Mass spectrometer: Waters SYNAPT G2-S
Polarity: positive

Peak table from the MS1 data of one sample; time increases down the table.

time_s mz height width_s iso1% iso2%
139 147.091 1.6e2 9 - -
139 281.089 1.3e2 12 - -
140 194.153 4.7e2 20 - -
140 166.108 2.8e2 8 - -
140 170.131 2.5e2 12 - -
140 326.380 2.1e2 16 - -
140 659.482 1.9e2 7 - -
140 413.263 1.6e2 12 - -
140 166.097 1.6e2 18 - -
140 262.985 1.6e2 14 - -
140 705.131 1.3e2 15 - -
141 240.985 1.7e2 10 - -
141 392.243 1.7e2 14 - -
142 169.132 3.7e2 28 - -
142 104.992 2.2e2 12 - -
142 148.086 2.0e2 28 - -
144 338.967 2.5e2 17 - -
144 126.022 1.9e2 73 - -
144 360.957 1.8e2 4 - -
144 107.060 1.6e2 22 - -
145 359.241 3.6e2 8 - -
145 195.186 1.5e2 9 - -
145 189.114 1.3e2 12 - -
146 170.128 3.3e2 13 - -
146 103.075 3.2e2 16 - -
146 388.392 3.1e2 10 - -
146 130.122 2.5e2 6 - -
146 551.626 2.4e2 29 - -
146 188.175 1.9e2 9 - -
146 280.097 1.7e2 13 - -
146 753.208 1.7e2 19 - -
146 731.131 1.3e2 11 - -
147 710.216 3.0e2 7 - -
147 112.895 1.5e2 10 - -
147 312.361 1.4e2 8 - -
148 271.165 1.8e2 10 - -
148 174.089 1.7e2 40 - -
148 615.446 1.5e2 17 - -
149 687.194 4.2e2 11 - -
149 217.104 4.1e2 7 - -
149 230.247 2.7e2 6 - -
150 112.896 2.6e2 9 - -
150 170.080 2.6e2 16 - -
150 346.309 2.4e2 19 - -
151 556.438 2.1e2 10 - -
152 459.470 4.5e2 10 - -
153 281.049 1.9e2 9 - -
153 835.222 1.8e2 6 - -
153 355.068 1.6e2 6 - -
153 242.284 1.6e2 19 - -
154 150.091 4.7e2 6 - -
154 209.172 2.0e2 60 - -
154 341.017 1.8e2 23 - -
156 693.174 3.7e2 19 - -
156 402.409 1.3e2 20 - -
157 611.184 3.1e2 11 - -
157 711.202 2.9e2 5 - -
157 537.162 1.4e2 5 - -
157 160.902 1.4e2 9 - -
158 834.225 3.2e2 10 - -
158 375.214 2.8e2 4 - -
158 693.183 2.4e2 17 64 -
158 715.160 1.5e2 29 - -
159 802.242 2.4e2 10 - -
159 173.078 2.3e2 7 - -
159 637.468 1.6e2 24 - -
160 359.240 3.1e2 17 - -
160 799.233 2.0e2 10 - -
160 258.280 1.7e2 15 - -
160 335.343 1.5e2 14 - -
161 241.271 2.8e2 27 - -
161 165.112 2.3e2 12 - -
161 536.161 2.2e2 11 - -
162 126.054 3.4e2 39 - -
162 139.122 2.7e2 9 - -
162 399.252 2.3e2 18 - -
162 614.477 2.0e2 11 - -
162 388.386 1.7e2 10 - -
162 703.504 1.4e2 19 - -
163 688.195 2.3e2 9 - -
163 286.338 1.9e2 13 - -
163 368.422 1.7e2 16 - -
163 312.191 1.6e2 25 - -
163 163.096 1.6e2 7 - -
164 550.628 4.0e2 28 - -
164 169.133 4.0e2 27 - -
164 187.125 2.1e2 6 - -
164 139.914 2.0e2 33 - -
165 150.077 3.8e2 6 - -
165 306.305 3.6e2 17 - -
165 346.310 1.6e2 16 - -
165 188.175 1.5e2 13 - -
165 418.242 1.3e2 11 - -
166 148.087 2.0e2 15 - -
168 124.075 3.1e2 5 - -
168 423.197 2.6e2 23 - -
168 711.202 2.5e2 21 - -
168 612.184 2.1e2 18 - -
168 281.049 1.9e2 5 - -
168 269.302 1.9e2 24 - -
